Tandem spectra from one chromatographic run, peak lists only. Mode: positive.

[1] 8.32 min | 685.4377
685.4371 (100)

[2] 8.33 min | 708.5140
439.1955 (17), 440.1993 (5), 495.2626 (100), 496.2639 (28), 497.2693 (5), 551.3257 (98), 552.3297 (43), 553.3317 (8), 607.3914 (80), 608.3958 (39), 609.3985 (11), 663.4546 (51), 664.4590 (27), 665.4633 (7)

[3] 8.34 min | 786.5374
105.0393 (14), 122.0681 (16), 124.0588 (100), 125.0610 (6), 439.1979 (6), 495.2629 (41), 496.2647 (7), 551.3265 (44), 552.3312 (20), 607.3910 (36), 608.3940 (17), 663.4540 (27), 664.4577 (15)

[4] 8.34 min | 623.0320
289.9297 (10), 331.9433 (13), 351.9516 (10), 393.9620 (24), 413.9698 (14), 415.9632 (13), 455.9813 (17), 457.9780 (6), 475.9892 (20), 477.9850 (41), 540.0028 (100), 541.0067 (9), 558.0171 (29), 623.0315 (74)

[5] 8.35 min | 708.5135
439.1974 (18), 440.2028 (5), 495.2612 (86), 496.2658 (33), 497.2701 (5), 551.3269 (100), 552.3322 (39), 553.3325 (6), 607.3915 (80), 608.3942 (30), 609.3976 (6), 663.4546 (50), 664.4587 (25), 665.4624 (7)

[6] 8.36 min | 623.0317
331.9428 (14), 351.9484 (13), 353.9459 (8), 393.9625 (32), 413.9681 (17), 415.9662 (17), 455.9810 (23), 457.9790 (10), 475.9902 (29), 477.9830 (38), 540.0031 (100), 541.0051 (13), 558.0154 (35), 623.0316 (92)

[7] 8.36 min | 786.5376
105.0387 (14), 122.0681 (13), 124.0590 (100), 125.0625 (11), 439.1973 (10), 495.2624 (39), 496.2662 (10), 551.3270 (40), 552.3314 (14), 607.3912 (42), 608.3920 (18), 663.4525 (31), 664.4585 (16)

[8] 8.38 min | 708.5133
439.1990 (23), 440.2012 (6), 495.2634 (95), 496.2664 (31), 497.2665 (4), 551.3263 (100), 552.3303 (38), 553.3298 (7), 607.3912 (74), 608.3926 (37), 609.3954 (5), 663.4545 (49), 664.4579 (33), 665.4634 (6)

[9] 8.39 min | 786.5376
105.0390 (9), 122.0674 (13), 124.0588 (100), 125.0596 (10), 495.2645 (36), 496.2629 (13), 551.3263 (48), 552.3297 (18), 607.3896 (40), 608.3931 (22), 663.4544 (31), 664.4556 (14)

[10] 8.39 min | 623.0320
289.9296 (8), 331.9423 (11), 351.9508 (11), 373.9578 (6), 393.9621 (27), 413.9693 (13), 415.9653 (18), 455.9838 (15), 475.9882 (26), 477.9847 (40), 540.0032 (100), 541.0018 (10), 558.0138 (27), 623.0309 (82)

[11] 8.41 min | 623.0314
289.9312 (8), 331.9434 (11), 351.9485 (7), 393.9622 (19), 413.9672 (13), 415.9655 (11), 455.9827 (20), 457.9803 (8), 475.9902 (18), 477.9838 (39), 540.0033 (100), 541.0067 (9), 558.0135 (36), 623.0317 (90)

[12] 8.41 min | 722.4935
495.2622 (17), 496.2660 (5), 551.3273 (15), 552.3294 (5), 607.3904 (12), 608.3954 (5), 663.4543 (6), 685.4370 (100), 686.4406 (35)

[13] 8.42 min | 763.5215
101.0399 (100), 102.0970 (20), 327.2720 (6), 495.2617 (29), 496.2668 (10), 497.3015 (10), 511.3158 (6), 551.3269 (30), 552.3277 (15), 607.3882 (39), 608.3910 (12), 663.4565 (23), 664.3369 (6), 664.4567 (7)

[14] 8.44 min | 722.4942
495.2620 (16), 496.2651 (5), 551.3256 (14), 552.3308 (6), 607.3919 (11), 608.3944 (6), 663.4532 (7), 685.4368 (100), 686.4404 (36)

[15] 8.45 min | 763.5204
101.0404 (100), 102.0965 (17), 327.2744 (5), 495.2613 (24), 497.3064 (6), 511.3251 (7), 551.3281 (27), 552.3369 (9), 565.5166 (6), 607.3885 (20), 608.4005 (5), 663.4583 (15), 664.3159 (6), 664.4520 (6)

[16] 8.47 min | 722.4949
495.2625 (10), 551.3268 (11), 607.3919 (8), 685.4376 (100), 686.4406 (36)

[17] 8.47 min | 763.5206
101.0399 (100), 102.0422 (5), 102.0971 (15), 198.9547 (5), 313.2577 (5), 495.2640 (17), 496.2702 (6), 497.3043 (17), 498.3098 (5), 511.3191 (10), 525.3472 (6), 551.3282 (22), 607.3923 (13), 663.4529 (12)

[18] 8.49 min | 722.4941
495.2625 (10), 551.3270 (10), 607.3905 (9), 663.4547 (5), 685.4368 (100), 686.4407 (35)

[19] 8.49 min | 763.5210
100.0810 (6), 101.0397 (100), 102.0970 (22), 313.2642 (7), 495.2675 (18), 497.3016 (6), 511.3247 (7), 551.3228 (23), 552.3321 (9), 607.3949 (36), 608.3940 (8), 663.4460 (16), 664.3334 (6), 664.4559 (7)

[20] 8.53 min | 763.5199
101.0397 (100), 102.0418 (6), 102.0989 (15), 194.9821 (6), 198.9596 (7), 226.9325 (6), 495.2578 (13), 497.3056 (9), 511.3246 (9), 551.3158 (18), 552.3320 (6), 607.3821 (6), 608.3862 (6), 663.4592 (11)

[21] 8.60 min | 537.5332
281.2816 (16), 282.2658 (100), 283.2689 (21), 299.2916 (20)

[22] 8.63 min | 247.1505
83.0270 (5), 107.0308 (10), 124.0585 (100), 148.0618 (24), 165.0888 (10)

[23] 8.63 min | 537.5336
281.2818 (11), 282.2657 (100), 283.2687 (21), 299.2940 (13)

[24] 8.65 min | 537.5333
281.2811 (14), 282.2654 (100), 283.2686 (23), 299.2929 (15)

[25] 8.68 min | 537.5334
281.2811 (15), 282.2660 (100), 283.2683 (24), 299.2924 (14), 300.2973 (4)

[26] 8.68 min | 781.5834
124.0590 (4), 158.9388 (3), 196.9781 (3), 226.9345 (3), 311.2913 (3), 483.2867 (3), 495.2675 (3), 511.3229 (24), 512.3293 (10), 551.3336 (2), 607.3992 (4), 704.6244 (17), 705.6216 (8), 781.5820 (100)

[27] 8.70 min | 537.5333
281.2823 (12), 282.2653 (100), 283.2687 (24), 299.2922 (15)

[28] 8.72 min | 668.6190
283.2495 (93), 284.2521 (17), 311.2837 (100), 312.2841 (20), 668.6160 (25)

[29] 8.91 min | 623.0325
289.9302 (10), 331.9431 (11), 351.9501 (8), 393.9622 (21), 413.9692 (12), 415.9640 (17), 455.9821 (20), 457.9758 (9), 475.9910 (22), 477.9848 (38), 540.0031 (100), 541.0038 (11), 558.0147 (29), 623.0318 (76)

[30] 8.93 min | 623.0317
269.9232 (7), 331.9416 (15), 351.9452 (11), 393.9628 (25), 413.9690 (11), 415.9686 (16), 455.9807 (23), 457.9767 (9), 475.9904 (26), 477.9825 (42), 540.0035 (100), 541.0068 (10), 558.0132 (36), 623.0312 (80)

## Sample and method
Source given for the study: Skin microbe isolates
Mass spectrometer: impact HD
Study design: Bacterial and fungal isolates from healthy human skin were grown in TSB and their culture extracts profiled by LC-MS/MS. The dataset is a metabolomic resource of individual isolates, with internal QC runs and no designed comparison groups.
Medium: TSB
Setting: human skin isolate
Material: culture extract of skin isolate
Extract: SPE HLB, 100% MeOH elution
Data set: Human Skin Microbiome Isolates
Keywords: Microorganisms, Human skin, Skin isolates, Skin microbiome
